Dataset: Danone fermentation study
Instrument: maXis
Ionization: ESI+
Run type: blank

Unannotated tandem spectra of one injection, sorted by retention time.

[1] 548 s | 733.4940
81.0262 66
87.0418 80
99.0794 145
117.0900 66
157.1219 177
175.1329 229
177.1161 63
197.1145 62
206.1383 71
247.8429 66
273.2074 75
322.2159 71
389.2482 66
421.2291 60
447.3070 60
575.5711 62
606.3342 78
679.4546 66
731.0125 186
731.4395 85
731.5199 270
733.4905 999

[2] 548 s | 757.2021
87.0424 749
99.0798 653
101.0952 619
115.0727 426
117.0906 999
175.1312 710
200.1226 460
233.1798 715
273.1884 721
286.8607 590
302.2052 414
331.2257 534
344.8991 488
380.2436 505
409.2616 437
438.2808 477
447.2952 829
466.3022 471
467.3032 658
496.3246 829
754.5112 636
755.5082 431

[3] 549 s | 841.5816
87.0423 471
117.0859 98
145.0861 194
175.1322 120
233.1767 110
261.1665 115
337.1015 206
377.2529 96
649.4221 123
678.6212 110
680.4617 110
817.5714 140
820.5515 260
835.7662 108
837.5691 142
837.7264 101
837.8756 110
839.0989 106
839.2395 118
839.5975 250
839.9233 226
841.5760 999

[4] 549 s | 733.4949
81.0288 124
99.0802 63
117.0892 98
157.1250 90
173.1167 51
175.1224 53
186.0228 61
233.1725 168
234.1766 45
264.1849 122
337.1003 89
338.1006 59
448.3135 45
622.4039 69
647.4023 56
689.4575 125
729.5046 77
730.0125 70
731.0152 245
731.4415 52
731.5083 298
733.4966 999

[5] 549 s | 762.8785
81.0289 393
87.0431 670
101.0711 478
115.0700 340
117.0908 372
175.1334 441
233.1756 388
244.1672 319
273.1927 425
305.8731 324
313.1934 420
337.1026 425
383.2667 430
438.7885 308
467.3176 441
496.8301 346
505.3288 425
525.3463 361
563.3773 473
641.4256 404
679.4492 558
762.8742 999

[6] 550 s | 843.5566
87.0429 161
117.0906 77
186.1233 34
203.1236 50
244.1624 29
258.1625 40
273.1876 32
316.1996 36
337.0986 29
365.1341 32
765.5116 28
820.5696 66
821.0390 61
821.5602 28
839.5939 48
839.6476 26
840.9031 77
841.0813 303
841.2358 79
841.5814 447
841.9136 78
843.5574 999

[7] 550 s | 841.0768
87.0431 999
101.0950 159
117.0893 164
200.1220 191
203.1259 517
213.1134 151
229.1442 202
258.1654 312
291.2098 164
337.1036 337
447.2935 135
798.0764 140
820.5639 466
821.0532 264
821.5511 229
837.5702 250
838.5432 140
838.5972 153
838.7216 175
839.1257 159
839.2448 202
841.0832 881

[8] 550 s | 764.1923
87.0411 181
99.0766 78
101.0685 79
117.0891 109
157.1212 108
206.1370 55
305.8734 55
337.1060 56
351.2256 54
409.2679 101
466.3061 66
467.3036 76
525.8496 54
583.3857 74
621.4136 86
622.4222 62
679.4614 73
757.1931 98
761.8488 61
762.1851 83
762.5347 265
764.1951 999

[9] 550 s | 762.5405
87.0415 670
99.0801 272
101.0980 341
117.0920 266
175.1318 310
186.1269 204
233.1733 310
255.1537 197
337.0940 204
342.9051 219
371.2530 225
389.2493 244
438.2921 313
447.2965 320
467.8198 200
505.3315 219
525.3560 360
679.4597 229
758.9950 216
760.5395 291
760.8878 222
762.5310 999

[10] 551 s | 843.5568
87.0416 136
115.0700 17
117.0905 19
203.1274 23
229.1375 25
258.1624 24
341.1965 17
533.3354 22
791.5470 26
820.5574 40
821.0564 48
821.5648 23
839.5929 17
840.5902 20
840.9072 58
841.0812 296
841.2357 79
841.5823 385
841.6596 26
841.9210 47
841.9747 17
843.5573 999

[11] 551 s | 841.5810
87.0436 641
115.0747 128
117.0893 159
145.0891 159
203.1284 228
253.1528 116
258.1609 92
337.1052 166
475.2822 107
507.4244 157
791.5420 121
792.0323 123
820.5531 531
821.0625 300
821.5602 240
837.5919 103
838.5963 201
839.1044 247
839.2462 116
839.6039 177
839.9324 119
841.5798 999

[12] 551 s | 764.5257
81.0297 96
87.0421 65
99.0802 57
101.0693 51
101.0960 52
117.0881 112
157.1214 55
166.1305 63
175.1288 140
186.1299 61
233.1728 84
273.1854 74
344.9084 53
467.3049 67
505.3335 55
554.3740 63
737.4988 73
761.8747 70
762.1918 116
762.5367 263
762.8730 242
764.5300 999

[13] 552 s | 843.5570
87.0436 112
145.0815 17
200.1240 27
203.1309 41
261.1629 18
337.0980 23
475.2847 24
591.3763 18
820.5530 55
821.0591 47
821.5569 41
839.9153 23
840.2206 23
840.7177 16
840.9108 53
840.9981 19
841.0812 397
841.2346 42
841.5834 381
841.9140 54
841.9637 16
843.5573 999

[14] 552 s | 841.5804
81.0297 107
87.0427 784
99.0810 62
117.0892 112
145.0878 102
255.1559 80
287.1866 66
316.2067 78
337.0997 121
507.4189 76
533.3258 95
771.5196 69
791.5440 114
820.5555 233
821.0572 380
821.5532 127
822.0647 81
838.5975 295
839.1019 217
839.5928 93
839.9261 186
841.5812 999

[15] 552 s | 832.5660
81.0308 104
87.0429 999
101.0958 55
117.0899 110
145.0847 70
157.1167 58
159.1361 55
175.1343 111
200.1218 198
203.1248 232
229.1419 160
233.1759 57
247.1736 54
258.1680 136
262.1721 63
273.1840 75
287.1750 79
374.2518 59
592.3824 73
612.4188 57
824.5558 51
829.9061 52

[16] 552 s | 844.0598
81.0315 47
87.0427 120
88.0472 17
175.1355 16
203.1268 29
229.1421 24
255.1545 18
287.1832 16
365.1410 16
791.5316 25
820.5510 44
821.0562 88
821.5584 67
840.9034 25
841.0805 451
841.2388 59
841.5187 33
841.5827 439
841.8998 48
842.0833 177
842.2315 18
844.0609 999

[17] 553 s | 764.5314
81.0293 78
87.0397 61
99.0779 53
101.0700 117
117.0928 114
175.1322 118
215.1416 48
267.1842 55
286.8537 51
287.1919 48
305.8754 47
337.0981 57
409.2682 69
438.2882 73
505.3387 57
563.3810 67
760.8793 48
761.2338 44
762.5319 239
762.8748 338
763.0102 60
764.5305 999

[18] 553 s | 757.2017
81.0306 426
87.0407 384
99.0785 889
115.0753 426
117.0895 972
157.1188 415
166.1288 436
175.1341 807
186.1244 474
233.1746 748
273.1927 354
306.2061 556
447.2933 374
467.3090 470
467.8095 467
496.3337 999
505.3319 378
525.3487 512
525.8547 505
621.4219 608
679.4623 522
680.4676 350

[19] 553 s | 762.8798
99.0803 250
115.0743 187
117.0897 400
157.1222 179
204.1545 206
233.1738 274
306.2089 218
325.2207 281
363.9180 378
364.2529 209
389.2527 296
409.2677 175
438.2967 255
467.3090 313
496.3301 461
505.3358 216
525.3404 238
554.3784 206
621.4257 286
641.4380 230
737.5070 255
762.8754 999

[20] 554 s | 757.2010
87.0432 460
115.0727 430
117.0889 999
157.1187 767
175.1296 351
233.1735 397
267.1797 556
273.1842 370
389.2502 688
409.2683 397
438.2899 671
447.2918 509
467.3126 486
496.3324 400
505.3355 367
525.3494 354
554.3818 384
563.3691 394
612.4200 351
621.4283 612
679.4589 351
737.4988 476

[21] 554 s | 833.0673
87.0416 999
88.0473 84
101.0943 188
117.0903 234
157.1188 133
159.1387 97
173.1260 76
175.1337 142
200.1207 309
203.1275 146
229.1442 135
233.1693 196
244.1613 73
261.1711 103
319.2205 79
331.2056 81
360.7455 81
475.2950 81
533.3292 79
641.4338 90
706.4377 78
777.5194 74

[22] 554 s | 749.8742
81.0297 225
87.0421 413
99.0784 821
101.0955 379
108.0851 750
115.0745 365
117.0892 981
137.1036 211
157.1212 537
166.1288 365
175.1319 999
186.1254 303
195.1491 289
195.8011 251
206.1376 231
215.1482 508
233.1744 682
244.1692 327
273.1908 349
317.8880 357
447.2838 239
747.4977 307

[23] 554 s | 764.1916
87.0401 54
99.0802 77
117.0903 85
157.1232 60
175.1320 77
215.1449 56
233.1757 85
383.2562 66
389.2475 67
447.2963 87
466.2971 49
467.3071 72
467.8100 44
525.8560 48
554.3767 73
679.4608 72
737.4938 94
739.4997 44
761.8499 45
761.8751 45
762.5197 260
764.1916 999

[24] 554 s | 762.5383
87.0443 118
99.0780 176
101.0932 154
117.0889 167
157.1195 231
175.1316 209
247.8280 176
267.1815 136
389.2540 135
409.2642 158
447.2927 187
467.8029 139
505.3242 125
525.8492 143
545.3602 135
621.4167 116
679.4681 247
737.4989 168
738.5009 132
760.0217 243
760.5401 156
762.5270 999

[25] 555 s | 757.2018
81.0284 368
87.0421 482
117.0895 999
175.1329 507
186.1255 314
215.1421 316
233.1745 360
247.8311 279
267.1790 310
380.2458 426
389.2509 329
409.2680 323
438.2890 376
447.2910 333
467.3114 480
496.3259 499
505.3434 509
525.3479 308
563.3748 364
621.4214 319
737.5065 368
738.5140 310

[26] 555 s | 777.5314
81.0330 65
87.0424 100
99.0798 122
117.0888 122
175.1361 79
200.1251 108
203.1225 49
216.1717 60
233.1448 65
299.0664 62
305.8811 100
306.1725 65
337.0990 72
355.0705 54
555.3633 49
612.4148 55
694.0009 99
773.8610 73
774.0652 53
775.0578 310
775.5527 206
777.5392 999

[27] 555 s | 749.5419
87.0426 451
99.0788 784
101.0944 217
108.0861 653
115.0747 237
117.0887 999
137.1082 252
157.1181 313
166.1366 261
175.1312 802
186.1238 420
195.1484 317
206.1380 165
215.1473 320
233.1772 346
235.1630 206
244.1613 275
273.1888 172
291.2105 172
302.2118 159
331.2299 311
747.4917 384

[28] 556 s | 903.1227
87.0428 35
117.0889 55
175.1306 56
313.1972 44
322.7284 30
418.2949 28
505.3314 50
572.3917 35
577.8262 26
587.5397 32
623.2524 46
793.6545 28
892.1434 47
899.1330 47
899.6372 66
900.1602 140
900.2888 27
900.6469 149
901.1553 136
901.2725 30
901.6121 207
903.1306 999

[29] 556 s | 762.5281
81.0312 77
87.0428 98
99.0790 134
101.0715 104
117.0906 164
157.1202 103
175.1316 171
206.1404 131
215.1634 72
233.1774 68
244.1699 80
363.9105 73
409.2692 72
438.2799 82
447.2908 104
467.3065 78
496.3326 101
525.8549 72
679.4550 73
760.0354 238
760.5383 208
762.5192 999

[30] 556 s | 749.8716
87.0409 214
99.0789 559
108.0836 404
115.0750 333
117.0898 999
137.1070 357
157.1208 582
166.1253 278
175.1321 526
186.1263 239
206.1425 173
224.1636 155
233.1730 355
273.1936 166
291.2150 272
316.2404 175
389.2554 163
447.2871 274
563.3699 375
621.4218 148
737.5089 161
747.4949 182

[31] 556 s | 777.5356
81.0297 74
87.0429 92
99.0786 99
117.0886 113
157.1201 194
159.1359 54
175.1314 89
186.1221 74
215.1483 64
233.1699 66
264.1733 60
391.0038 49
475.2788 54
525.3424 86
554.3713 52
689.0106 52
693.9865 98
774.5631 64
775.0098 65
775.0573 271
775.5590 136
777.5353 999

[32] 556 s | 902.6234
87.0428 48
117.0883 103
157.1204 22
173.1146 22
175.1327 38
228.8234 23
233.1730 24
337.1063 55
365.1393 22
389.2527 25
487.3352 29
587.5500 56
899.2911 28
899.5656 42
899.6315 68
899.9290 25
900.1498 184
900.2919 45
900.4931 24
900.6608 143
900.9908 30
902.6254 999

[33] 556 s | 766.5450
81.0292 74
101.0692 44
117.0907 89
157.1203 46
186.1248 47
233.1736 41
380.2466 46
389.2507 42
447.2937 42
525.3495 40
554.3778 45
762.5121 169
762.8779 85
763.0151 241
763.2146 70
763.5085 229
763.8519 84
764.0178 49
764.1935 762
764.5287 999
764.8624 774
764.9493 42

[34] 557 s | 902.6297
87.0432 24
115.0744 40
117.0907 47
124.0826 20
175.1320 84
233.1768 32
309.2815 29
365.1227 21
389.2414 26
503.3244 19
517.2208 25
587.5557 42
670.9664 24
898.2953 19
899.1356 53
899.6426 44
899.9805 29
900.1434 312
900.3776 20
900.6475 378
901.0272 31
902.6221 999

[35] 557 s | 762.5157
87.0425 136
99.0802 258
115.0748 112
117.0891 333
157.1242 117
175.1336 165
206.1420 114
233.1759 249
389.2505 104
438.2934 131
447.2940 135
496.3344 126
505.3333 134
554.3741 118
563.3798 113
621.4255 97
679.4651 142
737.5020 132
760.0344 243
760.5404 410
760.8771 136
762.5187 999

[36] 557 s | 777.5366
85.0282 33
99.0678 40
99.0787 63
101.0939 72
117.0907 66
159.1338 41
206.1395 42
215.1488 41
264.1744 51
295.1890 34
337.1024 75
351.2057 45
409.7661 45
487.3175 44
496.3253 46
525.3525 54
774.5342 35
775.0677 149
775.3639 41
775.5597 171
775.6451 38
777.5351 999

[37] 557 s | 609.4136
81.0305 167
87.0406 214
99.0776 158
157.1275 66
175.0706 62
186.1250 120
215.1479 122
225.1428 64
244.1680 171
247.8336 85
273.1877 143
305.8794 96
365.1411 64
365.1568 85
387.2335 77
447.3003 85
487.3372 90
571.5247 70
604.4095 64
605.3212 64
609.4107 999

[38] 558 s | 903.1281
117.0907 89
175.1312 31
186.1229 19
215.1459 22
293.1989 19
313.2014 23
587.5385 19
815.0239 19
816.2537 18
899.1456 22
899.2676 22
899.6259 47
899.9621 29
900.1448 247
900.4665 19
900.6511 300
900.7423 27
900.9391 21
901.0449 26
901.1422 165
901.6111 145
903.1262 999

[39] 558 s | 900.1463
115.0747 112
117.0896 151
175.1248 156
186.1266 102
215.1475 189
233.1792 222
274.2175 118
291.2162 145
331.7289 102
337.1050 335
339.2294 110
458.5214 132
621.4258 124
623.2389 140
718.6596 104
842.2374 112
895.1854 129
895.7352 200
896.7216 170
897.6810 214
898.1780 250
900.1458 999

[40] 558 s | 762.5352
87.0419 498
99.0791 385
101.0730 283
115.0737 266
117.0926 348
157.1216 575
177.1187 291
186.1273 393
233.1747 458
305.8719 611
381.2469 258
389.2569 291
438.2845 317
467.8064 272
496.3399 252
505.3336 450
564.3798 252
679.4614 308
737.5034 430
739.9993 334
760.0285 999
760.5502 512

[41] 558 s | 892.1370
81.0295 323
99.0810 191
101.0726 141
115.0720 139
117.0901 999
118.0948 210
139.0783 113
175.1328 410
186.1166 127
187.1276 153
215.1418 247
233.1751 490
244.1686 309
255.1562 158
273.1862 328
291.2177 193
539.2384 212
548.4100 132
563.3814 118
621.4274 137
887.6034 122
888.1137 115

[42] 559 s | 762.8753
99.0785 178
115.0748 184
117.0905 218
157.1214 239
175.1324 331
233.1743 274
247.8281 164
380.2436 186
389.2555 231
429.2772 195
438.2907 241
438.7905 203
467.3098 177
505.3376 226
525.3523 244
563.3885 178
679.4631 220
737.4922 274
760.0395 504
760.5339 462
761.0361 176
762.8753 999

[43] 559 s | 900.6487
81.0304 58
117.0913 276
175.1342 153
176.1333 77
186.1256 186
233.1749 113
302.2096 72
319.2133 58
349.2620 79
387.2298 59
429.2889 74
445.2734 81
514.6848 58
561.3577 95
869.2643 62
896.6812 98
896.7267 74
897.6809 192
898.1671 82
898.6447 75
899.1299 130
900.6514 999

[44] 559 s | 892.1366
77.0584 125
81.0294 183
87.0424 168
101.0916 185
115.0750 191
117.0890 999
118.0934 157
157.1227 147
159.1372 117
175.1290 738
186.1238 361
203.1262 123
215.1438 157
233.1734 601
244.1680 334
273.1844 259
291.2166 138
302.2031 125
331.2318 215
340.2334 130
539.2408 280
888.1088 251

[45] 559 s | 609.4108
81.0282 52
99.0788 109
117.0861 138
133.0715 45
172.0682 64
173.1571 41
175.1345 52
186.1242 107
215.1485 56
244.1615 61
248.1619 46
285.8526 49
313.1925 48
333.1540 41
429.2724 48
441.3061 49
447.2973 42
547.4502 41
568.5400 48
588.8854 59
604.7463 44
609.4147 999

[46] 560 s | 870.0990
87.0433 114
117.0892 39
203.1325 55
431.1842 44
447.2175 47
459.2129 69
460.2231 82
461.2380 72
505.2209 77
533.2545 606
534.2596 193
592.2670 290
593.2745 999
594.2780 342
595.2832 109
692.6534 103
710.6670 216
711.6625 82
850.0776 41
867.6199 47
868.1198 44
870.1019 323

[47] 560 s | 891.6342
81.0287 134
87.0421 249
101.0952 213
115.0746 234
117.0900 999
157.0998 93
175.1310 584
186.1209 454
203.1272 119
215.1449 371
233.1717 413
244.1607 229
255.1566 179
273.1850 299
291.2161 356
302.2080 208
539.2383 306
887.0907 112
887.6001 253
888.1061 241
888.5892 100
889.1179 136

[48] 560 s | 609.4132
81.0269 81
87.0429 49
117.0881 87
157.1051 62
175.1288 122
186.0951 36
186.1273 86
204.1594 44
215.1433 48
228.8210 36
235.1683 46
244.1652 49
302.2048 88
337.1124 39
365.1385 40
389.2494 44
532.6725 44
583.3989 47
589.4080 45
607.4227 46
607.5281 41
609.4096 999

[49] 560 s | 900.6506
81.0303 177
99.0793 280
101.0993 83
115.0706 188
117.0891 212
175.1382 313
233.1742 162
271.1480 103
273.1834 101
302.2088 94
429.2816 111
474.3588 90
588.5544 94
621.4289 87
815.5671 125
816.1086 96
841.5750 181
853.5725 114
873.5762 87
889.6710 96
897.6931 195
900.6447 999

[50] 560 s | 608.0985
81.0275 404
87.0423 531
117.0920 468
179.1174 393
186.1278 819
198.1258 414
215.1416 457
244.1670 808
247.8180 425
256.1683 361
273.1864 489
302.7169 999
310.3170 489
525.3536 404
561.4469 478
563.3843 351
569.0522 393
602.0807 521
605.3819 872
605.4766 436
606.4243 563

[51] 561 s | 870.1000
87.0428 161
175.1335 60
459.2119 113
460.2290 123
461.2334 65
462.2347 41
505.2166 57
533.2561 593
534.2560 234
535.2678 58
592.2673 266
593.2741 999
594.2799 355
595.2891 52
692.6504 96
710.6667 155
849.5731 91
850.0842 103
850.5876 67
867.6182 42
868.1268 64
870.0958 202

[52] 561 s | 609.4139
81.0276 70
87.0425 53
99.0786 105
117.0889 277
151.1447 50
175.1388 53
185.1019 44
186.1225 56
200.1215 74
228.8125 46
267.1750 70
273.1919 68
286.8571 49
325.2153 72
341.2721 44
351.2247 52
380.2484 49
389.2466 56
525.3549 58
570.6141 45
606.3906 58
609.4122 999

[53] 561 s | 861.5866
87.0423 999
88.0474 100
101.0935 71
108.0848 54
115.0742 57
117.0899 225
145.0868 165
157.1162 113
166.1272 56
175.1356 79
200.1229 184
203.1297 261
229.1406 193
233.1710 137
256.1898 70
258.1572 94
261.1667 78
273.1878 79
287.1855 138
291.2155 91
331.2295 55
858.6105 74

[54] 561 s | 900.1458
99.0820 88
117.0912 143
157.1008 86
175.1309 129
215.1479 99
233.1735 194
273.1883 73
291.2151 109
337.1004 125
487.3251 75
563.3728 91
677.4413 85
735.4382 75
764.5308 70
893.1251 78
895.5834 83
895.6718 93
895.7205 142
896.6882 119
897.6423 106
897.6849 98
900.1433 999

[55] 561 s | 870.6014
87.0428 244
99.0788 41
459.2188 79
460.2228 70
461.2289 68
505.2236 48
533.2534 624
534.2570 195
535.2632 43
592.2675 238
593.2769 999
594.2762 230
595.2822 74
692.6494 50
710.6619 84
711.6707 44
820.5583 42
849.5746 70
850.0757 61
867.6257 70
868.1252 50
870.6050 286

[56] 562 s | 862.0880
81.0313 97
87.0427 999
88.0467 92
101.0928 71
115.0679 52
117.0900 98
175.1349 146
200.1226 127
203.1270 231
215.1433 54
229.1409 48
233.1786 81
258.1638 93
261.1686 139
287.1861 55
291.2121 50
316.2058 72
399.2389 50
465.3555 51
468.3329 53
533.3387 53
858.6057 53

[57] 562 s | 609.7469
99.0791 82
117.0920 196
175.1329 118
186.1201 101
211.2430 69
213.1085 82
215.1417 157
228.7900 73
233.1697 142
247.8333 69
291.2089 77
308.3006 172
313.1968 92
361.2025 73
389.2454 97
397.1501 80
574.8265 88
602.0900 103
604.2258 80
607.4141 71
607.7574 86
609.7480 999

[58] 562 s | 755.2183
87.0433 446
99.0779 715
101.0941 297
115.0732 457
117.0898 999
157.1206 346
175.1311 465
186.1232 461
233.1732 323
267.1785 301
389.2520 342
409.2703 491
409.7641 293
438.2912 514
467.3036 370
467.8080 323
496.3286 342
505.3329 332
554.3791 289
563.3737 385
679.4534 426
737.4943 436

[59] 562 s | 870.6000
87.0427 134
117.0921 37
459.2195 107
460.2219 117
461.2338 97
505.2177 51
533.2548 617
534.2562 166
592.2714 366
593.2755 999
594.2812 309
595.2805 64
692.6551 84
710.6625 117
711.6782 61
849.5782 51
850.0826 75
850.5940 51
868.1218 39
868.5906 40
868.6318 58
870.6041 269

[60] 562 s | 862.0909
81.0289 195
87.0421 999
88.0466 89
108.0860 138
115.0736 143
117.0909 106
145.0849 174
175.1327 147
175.1505 94
200.1208 214
201.1242 94
203.1232 162
204.1355 100
215.1647 89
229.1414 174
230.1510 101
233.1697 119
258.1626 157
261.1674 143
291.2125 135
316.2027 124
765.4911 120
